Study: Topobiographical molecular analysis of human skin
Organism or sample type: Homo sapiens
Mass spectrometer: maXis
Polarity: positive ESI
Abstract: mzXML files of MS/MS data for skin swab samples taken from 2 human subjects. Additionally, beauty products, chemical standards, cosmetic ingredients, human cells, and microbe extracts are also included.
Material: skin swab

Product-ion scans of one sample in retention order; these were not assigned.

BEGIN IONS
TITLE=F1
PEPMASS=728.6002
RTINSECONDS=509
117.0888 322
133.0836 306
134.0900 467
183.1732 322
231.1942 322
233.1815 532
265.9535 338
284.8729 355
309.1957 435
327.1992 322
337.1050 999
337.1855 306
338.1093 306
341.3525 338
365.1294 322
368.2703 371
381.2516 338
385.3793 516
427.2421 338
477.3090 338
483.3831 338
545.2843 306
570.2149 355
711.5681 532
712.5712 886
718.5137 387
726.0009 274
727.0282 403
END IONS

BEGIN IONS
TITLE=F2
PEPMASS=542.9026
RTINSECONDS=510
115.1117 391
117.0911 318
173.1539 999
174.1558 190
175.1315 223
214.1543 501
231.1971 337
232.2000 157
233.1725 132
241.1968 154
243.1783 351
251.1740 110
269.7180 187
270.2218 183
272.1970 307
289.2403 121
298.7371 223
301.2174 157
330.2416 176
330.7400 150
347.2814 117
356.7876 190
463.3664 110
485.3322 110
502.3880 117
539.9059 399
540.4164 501
540.9174 212
END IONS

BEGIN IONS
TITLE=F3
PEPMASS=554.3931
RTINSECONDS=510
115.1113 89
117.0914 78
173.1542 245
174.1581 61
186.1232 43
214.1554 96
231.1956 72
272.1988 98
272.6988 71
291.2161 49
301.2155 53
301.7209 103
369.2589 41
371.2428 44
445.3121 71
447.3166 47
534.4286 43
542.3939 191
542.8934 316
543.3971 114
543.8871 50
544.3942 47
550.9040 337
551.4070 999
551.9069 675
552.4044 139
552.4803 68
554.3848 548
END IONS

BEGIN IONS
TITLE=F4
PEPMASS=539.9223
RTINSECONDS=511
115.1111 297
117.0910 178
135.1163 95
173.1543 999
175.1311 137
185.1361 134
212.1750 146
231.1937 589
233.1775 256
234.1743 98
255.1487 101
269.7204 357
272.1974 205
272.6974 143
278.7195 217
289.2403 268
291.2152 128
298.7406 384
299.2413 137
302.2224 86
307.2451 119
327.7607 199
347.2785 107
349.2567 137
371.2365 113
405.3212 131
463.3633 146
482.3790 104
END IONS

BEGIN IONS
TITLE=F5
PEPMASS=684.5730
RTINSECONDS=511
97.0921 151
118.0977 182
133.0882 325
133.1110 159
177.1095 166
225.1547 151
228.2109 159
298.7382 182
326.7711 159
337.0976 174
341.3372 285
345.9151 222
353.2138 166
386.3966 151
403.2801 151
411.3249 159
415.2542 206
416.2507 174
425.1525 159
523.3592 159
536.4572 174
543.3264 174
631.5115 159
666.6403 182
667.5353 999
668.5458 365
669.5488 206
682.4755 159
END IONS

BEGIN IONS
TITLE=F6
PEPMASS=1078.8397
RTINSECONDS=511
115.1121 853
117.0924 999
173.1522 416
208.1272 458
227.2029 395
231.0609 416
231.1948 728
289.2341 375
293.2416 458
311.2965 458
347.2756 624
438.2177 437
475.3473 479
521.4053 437
823.6147 416
969.6450 437
1061.7794 624
1062.7889 583
1076.6782 354
1076.7825 271
END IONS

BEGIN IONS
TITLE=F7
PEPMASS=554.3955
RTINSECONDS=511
115.1106 100
117.0923 122
173.1548 200
185.1317 130
214.1570 127
225.1219 65
227.1969 65
243.1782 151
272.1966 116
289.2394 97
301.2177 108
301.7287 62
330.2520 73
331.2499 65
371.2358 92
485.3517 73
542.3896 197
542.8919 381
543.3908 202
543.8920 70
544.3975 189
548.8784 65
550.9031 832
551.2397 65
551.4056 999
551.9108 691
552.4062 259
552.8766 97
END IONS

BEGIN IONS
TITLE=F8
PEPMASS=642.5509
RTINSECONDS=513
89.0574 52
105.0353 57
114.1367 49
117.0907 52
133.0829 94
142.1336 52
142.9335 57
220.9859 52
221.1367 54
327.8971 54
333.2070 59
365.1345 52
385.0263 57
407.2948 49
424.2268 67
435.8240 49
499.2688 54
504.8554 49
549.7128 54
637.4880 57
638.0839 57
638.7119 72
639.1591 67
639.3702 57
639.4797 139
640.0843 57
640.5347 999
640.6164 52
END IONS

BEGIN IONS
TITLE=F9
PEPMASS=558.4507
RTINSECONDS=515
233.1844 593
301.2694 624
305.8835 812
353.8923 624
387.2493 593
519.8315 718
538.4575 562
556.4645 999
END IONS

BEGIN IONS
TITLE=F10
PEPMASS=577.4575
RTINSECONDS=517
115.0758 36
115.1138 42
117.0924 99
130.0619 38
137.1111 36
173.1541 157
175.1362 81
231.1937 74
233.1719 78
244.1796 36
247.9939 36
269.7221 57
272.6991 38
298.7394 103
301.2175 46
327.7628 61
356.7911 57
389.2548 43
568.9344 293
569.4344 313
569.5073 42
569.9344 114
570.4337 121
571.4110 101
571.9099 51
572.4194 53
575.3742 38
577.4492 999
END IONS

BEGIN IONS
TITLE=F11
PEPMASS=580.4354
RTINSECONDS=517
115.1155 75
173.1541 196
199.1708 67
212.1823 62
231.1957 88
233.1768 194
243.1689 134
270.2164 67
272.6973 65
298.7398 65
301.2219 155
301.7180 108
356.7703 62
501.9112 67
561.1027 65
568.3454 65
568.9323 467
569.4327 395
569.9404 160
570.9695 62
571.4133 271
571.9175 80
572.4092 124
577.4501 459
577.9485 958
578.4462 423
580.4272 999
END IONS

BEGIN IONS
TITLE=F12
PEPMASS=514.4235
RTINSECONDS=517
119.0850 542
177.0888 999
190.9055 599
209.1207 571
251.1850 571
321.1744 628
328.2570 657
341.3158 599
361.2493 571
377.2016 685
378.1830 542
393.3764 714
419.3605 571
429.3030 542
470.9838 571
494.4429 685
512.4149 485
END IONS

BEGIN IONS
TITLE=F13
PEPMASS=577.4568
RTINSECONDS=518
115.1122 161
117.0915 163
173.1541 246
174.1519 55
175.1313 47
185.1318 41
214.1514 39
231.1959 132
241.2044 40
243.1718 50
269.7183 134
270.2232 58
289.2346 43
298.7382 66
301.2151 44
327.7608 92
328.2621 76
347.2817 68
356.7875 51
359.2513 47
369.2550 90
568.9348 999
569.4357 536
569.9376 321
571.4101 254
571.9100 118
572.4197 38
END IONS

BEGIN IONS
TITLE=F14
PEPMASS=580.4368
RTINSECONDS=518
115.1131 125
117.0915 139
157.1191 46
173.1529 204
174.1543 52
231.1941 179
233.1733 54
243.1768 55
269.7150 62
270.2221 88
298.7377 75
299.2401 46
327.7602 43
330.2425 44
347.2810 44
356.7779 43
427.3035 58
429.2826 49
505.3298 47
568.9342 388
569.4355 429
569.9436 147
570.4371 71
571.4094 177
571.9125 124
577.4486 458
577.9498 999
578.4473 450
END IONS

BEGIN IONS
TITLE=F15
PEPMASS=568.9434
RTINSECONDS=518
100.1145 333
115.1131 481
117.0885 666
173.1545 678
174.1600 543
175.1329 469
189.1488 345
212.1823 407
231.1939 530
233.1772 814
234.1770 308
241.1970 616
261.2054 456
269.7204 999
270.2176 592
273.1966 308
289.2347 654
298.7412 912
299.2437 592
301.2284 333
308.2454 321
311.2324 370
327.7631 407
405.3312 493
414.8231 469
463.3615 407
503.3822 432
521.4054 382
END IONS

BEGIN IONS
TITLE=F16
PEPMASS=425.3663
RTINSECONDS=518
131.0865 92
132.1000 59
174.0207 57
203.1767 52
263.2336 57
331.8256 49
365.1329 47
385.2213 49
405.3708 32
423.2281 62
423.3656 37
425.3607 999
END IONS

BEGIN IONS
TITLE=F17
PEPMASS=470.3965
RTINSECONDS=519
243.1493 113
277.1376 98
303.2637 124
315.1636 103
435.3785 77
451.3685 88
451.4427 118
453.3429 82
467.2634 108
468.3771 103
470.3896 999
END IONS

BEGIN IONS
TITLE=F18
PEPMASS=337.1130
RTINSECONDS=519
177.0287 916
182.9041 833
205.1920 791
215.8703 791
321.3277 874
328.8842 999
335.1819 708
335.2328 916
END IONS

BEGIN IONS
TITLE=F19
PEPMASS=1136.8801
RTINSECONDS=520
107.0478 393
173.1542 999
174.1546 311
255.2378 327
289.2366 311
343.1881 327
713.5341 344
746.8512 327
1125.7924 311
END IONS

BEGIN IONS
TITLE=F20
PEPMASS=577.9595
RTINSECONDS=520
115.1124 192
117.0913 100
173.1541 454
175.1340 87
231.1962 189
232.1980 53
233.1759 108
243.1760 67
269.7205 194
270.2199 43
272.1988 60
289.2409 95
291.2145 36
298.7366 120
327.7618 111
385.8055 53
445.3065 49
568.9340 999
569.4366 795
569.5539 41
569.9372 321
570.4447 105
570.9403 41
571.4109 231
571.9130 215
572.4203 94
END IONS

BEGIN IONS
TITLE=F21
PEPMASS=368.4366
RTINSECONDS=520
93.0698 147
107.9672 154
141.1148 115
184.8817 109
197.9802 122
232.9932 134
276.7473 134
324.3196 147
366.1399 999
366.2394 141
END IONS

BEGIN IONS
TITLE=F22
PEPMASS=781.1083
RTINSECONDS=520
115.1110 999
117.0896 543
138.0580 368
159.1431 526
173.1535 946
175.1320 719
185.1332 736
206.9845 421
227.2000 508
231.1975 666
244.1704 403
298.7350 368
310.1123 473
337.1136 631
366.1310 368
369.2628 368
371.2444 736
439.3674 368
483.3218 386
679.4786 403
741.2654 386
772.1116 368
775.9085 368
778.2307 368
778.4581 368
778.8965 736
779.5930 438
END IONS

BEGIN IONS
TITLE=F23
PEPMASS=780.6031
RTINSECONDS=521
99.0808 79
99.1204 73
115.1126 150
117.0906 174
173.1570 192
175.1367 131
190.1536 73
227.2000 150
231.1929 101
232.1594 67
233.1771 125
234.1829 76
255.2319 116
292.2179 113
337.1003 104
365.1407 95
426.3341 64
465.3858 76
539.3578 76
545.3816 64
591.8848 79
670.4703 67
729.7751 73
772.0776 70
772.4509 67
772.5670 73
777.5041 82
780.5937 999
END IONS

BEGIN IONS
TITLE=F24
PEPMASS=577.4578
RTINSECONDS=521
115.1122 169
117.0915 94
173.1544 411
174.1562 67
175.1325 37
231.1954 161
233.1736 49
243.1769 67
269.7195 95
270.2241 41
272.2001 66
289.2383 45
291.2192 33
298.7402 109
299.2398 54
301.2182 47
327.7630 72
328.2612 38
347.2800 45
356.7816 60
405.3202 34
568.9344 999
569.4358 569
569.9377 191
570.4408 83
571.4106 192
571.9109 140
572.4163 53
END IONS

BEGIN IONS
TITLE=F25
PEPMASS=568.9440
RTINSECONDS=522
115.1129 336
117.0920 314
173.1532 999
174.1581 242
175.1313 201
214.1550 381
231.1959 368
233.1722 491
241.2004 110
243.1751 244
250.2015 110
269.7209 486
270.2204 137
272.1961 220
289.2384 204
298.7388 285
299.2417 140
299.7437 118
301.2197 132
328.2579 255
330.2384 180
349.2682 110
356.7786 223
357.2763 118
371.2400 142
405.3164 145
463.3624 129
464.3637 113
END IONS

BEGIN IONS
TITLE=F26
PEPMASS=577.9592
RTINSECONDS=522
115.1127 195
117.0909 240
173.1542 436
175.1317 78
231.1960 189
233.1757 66
241.2013 48
269.7196 217
270.2202 94
272.1976 114
289.2340 106
291.2155 58
298.7408 131
299.2426 47
301.2165 71
327.7615 108
328.2630 68
330.2381 50
369.2632 48
388.7864 48
405.3216 52
568.9349 999
569.4353 775
569.9364 349
570.9343 58
571.4124 330
571.9136 226
572.4189 95
END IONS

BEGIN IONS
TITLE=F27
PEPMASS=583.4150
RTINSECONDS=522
115.1128 40
117.0918 53
173.1533 81
174.1564 24
185.1323 30
214.1556 68
231.1975 44
243.1784 32
272.1984 103
273.2077 32
301.2168 43
330.2386 26
330.7339 24
429.2880 35
562.4014 25
571.4130 90
571.9138 103
572.4174 68
572.9152 43
579.3997 31
579.9261 656
580.4271 999
580.8491 25
580.9283 358
581.4297 187
581.4909 25
END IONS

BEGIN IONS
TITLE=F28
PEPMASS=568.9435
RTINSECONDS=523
115.1121 497
116.1184 112
117.0915 289
173.1540 999
174.1556 163
175.1337 166
212.1795 115
214.1577 259
231.1928 390
232.1981 131
233.1771 334
243.1744 208
251.1861 115
269.7174 403
270.2195 166
272.1980 163
272.7040 107
289.2364 160
291.2148 152
298.7392 329
299.2455 131
301.2149 115
301.7180 174
327.7619 246
330.2436 131
347.2781 171
405.3224 299
445.3073 115
END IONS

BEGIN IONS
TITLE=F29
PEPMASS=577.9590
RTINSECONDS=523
115.1121 396
117.0913 334
173.1542 999
174.1573 136
175.1326 163
185.1355 336
203.1629 117
214.1550 373
231.1962 462
232.1979 91
233.1758 329
241.2014 97
243.1758 188
269.7212 151
270.2209 79
272.1978 169
289.2363 245
291.2134 83
298.7389 88
301.2161 116
347.2816 134
349.2580 56
405.3241 144
463.3564 76
568.9338 82
569.4362 60
571.4167 91
571.9156 70
END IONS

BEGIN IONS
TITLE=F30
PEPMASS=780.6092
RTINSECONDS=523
115.0752 483
115.1138 817
117.0933 655
133.0881 301
157.1228 344
173.1535 999
227.2011 731
231.1938 580
243.1866 451
255.1870 247
255.2318 462
289.2416 236
309.2271 311
337.1076 580
349.2624 279
365.1352 848
389.1805 279
444.3029 290
482.3719 247
483.3306 247
572.4055 247
679.4605 408
772.0147 387
772.0559 247
775.5652 268
778.0334 247
778.6130 365
778.9186 258
END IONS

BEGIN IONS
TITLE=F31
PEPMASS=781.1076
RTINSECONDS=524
115.1124 254
117.0901 507
173.1556 999
174.1566 246
175.1329 500
177.1690 206
227.2036 611
231.1974 452
233.1747 555
251.1946 246
255.2329 428
256.2318 365
289.2367 246
291.2047 230
337.1046 262
356.7818 309
365.1364 936
366.1397 238
465.3737 254
677.4693 222
772.0797 270
775.5518 214
777.9645 222
778.1586 206
778.2006 206
778.2448 222
778.5693 238
779.2631 254
END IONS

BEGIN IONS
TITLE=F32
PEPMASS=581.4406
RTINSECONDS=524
115.1116 37
173.1544 134
174.1599 51
175.1337 65
182.0877 27
231.1968 43
233.1747 33
243.1763 36
272.1946 89
301.2182 34
301.7196 57
330.2330 27
429.2827 28
559.3948 29
569.4370 58
569.9294 100
570.4437 49
570.9367 28
571.4112 164
571.9113 137
572.4184 59
577.9515 147
578.4490 165
578.9191 101
578.9379 109
579.4131 39
579.4642 40
579.9248 999
END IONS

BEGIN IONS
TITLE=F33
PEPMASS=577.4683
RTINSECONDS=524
115.1115 377
117.0898 361
141.1139 91
173.1548 999
174.1572 249
175.1335 331
185.1351 298
214.1562 375
215.1669 114
231.1960 328
232.1962 151
233.1798 261
234.1799 147
243.1757 417
251.1737 98
269.7175 163
272.2014 114
289.2365 191
298.7401 109
299.2472 114
301.2219 88
347.2826 196
348.2885 88
405.3196 91
406.3224 88
429.2798 133
560.4991 114
568.9325 184
END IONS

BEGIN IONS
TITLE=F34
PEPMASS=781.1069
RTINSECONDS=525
115.0759 300
115.1106 530
117.0908 254
173.1539 830
177.1108 292
222.1875 177
227.1970 346
228.2014 238
231.1990 484
233.1716 407
255.2313 346
256.2279 238
273.2105 192
319.2357 192
337.1046 384
365.1371 999
366.1375 415
371.2394 223
443.2975 238
468.3558 208
482.3913 230
488.3191 354
616.4595 200
748.6779 184
772.0795 338
772.5760 330
778.5801 184
778.9280 208
END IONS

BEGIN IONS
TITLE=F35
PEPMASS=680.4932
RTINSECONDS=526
109.1043 101
115.0753 98
128.0518 113
199.1344 79
199.1703 83
227.2010 199
300.2592 83
307.1119 131
327.0777 225
328.0859 135
337.1091 116
365.1387 428
366.1369 116
367.1389 86
383.1422 417
384.1400 184
385.1461 94
421.3571 86
439.2006 496
440.2069 94
447.3084 83
448.9372 101
495.2632 192
607.3917 173
611.4053 83
663.4557 999
664.4528 394
665.4683 124
END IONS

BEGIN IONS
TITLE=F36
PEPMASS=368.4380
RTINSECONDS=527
132.1060 169
132.9781 154
198.2293 161
324.3163 154
326.1499 161
352.1442 154
360.4112 146
365.1347 154
366.1376 999
366.1889 169
END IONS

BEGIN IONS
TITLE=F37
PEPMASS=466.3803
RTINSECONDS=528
109.0649 879
125.1394 800
212.8781 839
242.0687 879
262.8017 919
283.2644 839
403.2206 800
407.3672 999
421.3542 600
422.3533 639
431.3798 560
END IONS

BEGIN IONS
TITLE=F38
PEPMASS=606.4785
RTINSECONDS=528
95.0868 250
115.1112 380
129.9917 239
173.1585 424
175.1372 456
185.1129 239
214.1562 250
231.1934 358
232.2079 239
233.1798 488
243.1734 271
270.7213 337
294.8885 239
299.2472 619
365.1315 293
366.1480 391
390.7588 260
486.3731 239
523.3368 250
524.4457 467
597.8201 250
597.9559 923
598.4556 999
598.9492 500
599.4430 402
600.4371 500
603.4673 271
604.4366 402
END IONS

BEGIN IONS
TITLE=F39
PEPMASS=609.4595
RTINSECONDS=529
115.0860 59
115.1128 147
173.1525 135
231.1957 79
233.1760 156
241.1985 59
243.1732 115
269.7180 95
272.1975 97
283.2658 74
289.2433 92
298.7419 86
299.7392 56
330.2395 63
385.8057 92
405.3112 61
423.3573 63
429.2916 101
543.3824 59
597.9530 176
598.4580 379
598.9594 104
600.4252 90
600.9283 92
606.4683 819
606.9007 61
606.9682 999
607.4714 388
END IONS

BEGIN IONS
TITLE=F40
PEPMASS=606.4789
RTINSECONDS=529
97.1000 42
115.1128 173
117.0914 156
157.1217 43
173.1540 309
174.1590 51
175.1289 84
231.1966 106
233.1694 81
269.7207 69
270.2254 47
291.2083 48
298.7408 148
311.2246 62
330.2364 48
330.7293 63
347.2756 47
356.7856 55
359.2601 58
365.1368 66
529.4056 113
597.9546 999
598.4571 477
598.9575 152
599.4578 51
600.4303 190
600.9342 137
601.4325 62
END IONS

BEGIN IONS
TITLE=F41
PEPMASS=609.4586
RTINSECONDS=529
115.1134 95
117.0910 104
173.1513 162
175.1335 51
231.1977 47
232.1885 40
233.1738 70
255.1554 47
269.7201 100
298.7422 60
327.7720 62
357.2814 66
423.3689 84
424.3699 42
429.2926 52
480.3936 42
529.4034 84
597.9550 240
598.4567 308
598.9567 181
599.4600 105
599.9483 51
600.4361 84
600.9331 161
601.4394 60
606.4691 744
606.9692 999
607.4723 395
END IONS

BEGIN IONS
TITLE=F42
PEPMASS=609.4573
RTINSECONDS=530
115.1129 107
117.0916 56
173.1542 258
174.1569 38
175.1326 42
214.1521 47
231.1965 89
233.1742 120
243.1787 65
269.7217 46
270.2224 41
298.7395 72
327.7596 58
347.2755 44
423.3616 81
424.3665 55
529.4026 46
597.9561 325
598.4577 280
598.9573 175
599.4545 54
600.4330 110
600.9342 129
601.4398 36
606.4698 980
606.9702 861
607.4719 501
609.4490 999
END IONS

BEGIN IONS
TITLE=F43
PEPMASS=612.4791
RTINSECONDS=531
115.1106 385
116.1163 245
117.0902 198
173.1550 994
175.1361 172
185.1357 364
189.0915 187
214.1550 999
215.1592 177
231.1969 500
243.1741 463
255.1582 208
272.1971 187
272.6988 380
295.2251 224
371.2389 281
389.2473 193
423.3603 770
424.3567 354
429.2804 193
529.4158 245
564.3763 193
600.9388 208
601.4313 239
608.9501 432
609.4432 619
609.9485 396
610.4423 286
END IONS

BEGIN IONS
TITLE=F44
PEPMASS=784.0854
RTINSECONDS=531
115.0817 67
115.1133 178
117.0908 131
173.1532 198
174.1528 79
227.2016 121
231.1953 109
233.1767 82
331.2358 59
342.2240 62
347.2834 79
365.1366 273
366.1386 121
426.7778 59
438.7802 57
482.3744 57
505.3605 57
543.3571 59
672.3665 57
745.5208 59
773.0962 64
780.5933 592
781.0952 999
781.2798 69
781.5939 572
782.0970 424
782.5414 59
784.0764 339
END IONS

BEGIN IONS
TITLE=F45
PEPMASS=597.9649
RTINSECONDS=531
115.1116 685
116.1142 119
117.0915 267
141.1140 233
173.1539 999
174.1540 170
185.1358 145
214.1543 298
231.1938 553
232.1956 129
233.1731 478
234.1800 201
251.1820 123
269.7183 396
270.2213 220
272.1962 129
289.2390 236
290.2283 135
298.7381 349
299.2434 267
327.7625 267
328.2623 123
330.2365 223
330.7435 141
347.2786 229
385.8031 132
414.8231 129
445.3219 123
END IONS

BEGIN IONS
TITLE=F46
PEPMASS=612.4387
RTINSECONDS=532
115.1124 27
117.0905 48
173.1533 90
174.1581 25
185.1339 47
214.1547 90
231.1936 36
233.1770 32
243.1758 70
272.1992 61
301.2219 53
330.2373 49
330.7428 29
359.2569 40
529.4122 30
562.3599 27
593.4725 29
600.4351 114
600.9363 217
601.4344 95
601.9334 82
602.4296 29
608.4561 27
608.9457 714
609.4478 999
609.9479 650
610.3572 28
610.4491 266
END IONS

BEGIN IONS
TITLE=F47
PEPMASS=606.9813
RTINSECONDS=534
115.1116 286
117.0913 277
173.1534 512
174.1562 88
175.1328 124
214.1555 80
231.1955 348
233.1754 163
251.1847 88
269.7198 172
270.2224 116
289.2370 83
298.7394 196
299.2381 57
301.2188 77
327.7615 69
330.2394 50
347.2799 85
357.2807 60
369.2589 61
597.9557 999
598.4577 799
598.9586 335
599.4556 97
600.4341 313
600.9330 123
601.4379 82
END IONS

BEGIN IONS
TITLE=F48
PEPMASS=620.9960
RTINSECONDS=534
115.1116 170
116.1119 170
141.1114 178
151.1119 170
165.1310 196
173.1549 464
233.1660 223
269.2543 196
277.9191 178
289.2414 250
299.1541 205
310.7040 187
327.7745 178
337.1049 196
366.1406 187
395.2239 196
480.9597 214
608.9114 187
609.4141 259
611.9650 312
612.4840 205
617.9298 571
618.1314 178
618.4001 339
618.5043 205
618.7021 178
619.1176 241
619.4036 999
END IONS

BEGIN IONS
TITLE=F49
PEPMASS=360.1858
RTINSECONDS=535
105.0345 240
107.9649 46
155.9897 52
163.0754 999
163.1467 43
164.0766 113
165.0552 37
190.9055 48
192.9442 43
358.2401 48
END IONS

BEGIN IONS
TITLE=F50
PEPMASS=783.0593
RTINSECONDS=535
108.0828 63
115.0736 60
115.1113 96
116.1139 49
117.0905 58
173.1554 123
185.1290 58
227.1980 121
231.2002 155
233.1769 110
309.2213 78
347.2675 49
365.1365 186
366.1373 76
485.3604 54
611.9260 49
622.4425 49
683.2717 58
771.5833 54
772.0601 52
773.9266 56
774.5683 83
774.8395 56
775.5605 72
780.5043 121
780.5898 999
781.0925 679
781.2557 67
END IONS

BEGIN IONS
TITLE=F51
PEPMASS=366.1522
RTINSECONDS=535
151.0997 749
189.0995 593
204.9528 593
243.0971 999
244.1029 593
252.8704 624
364.1419 843
END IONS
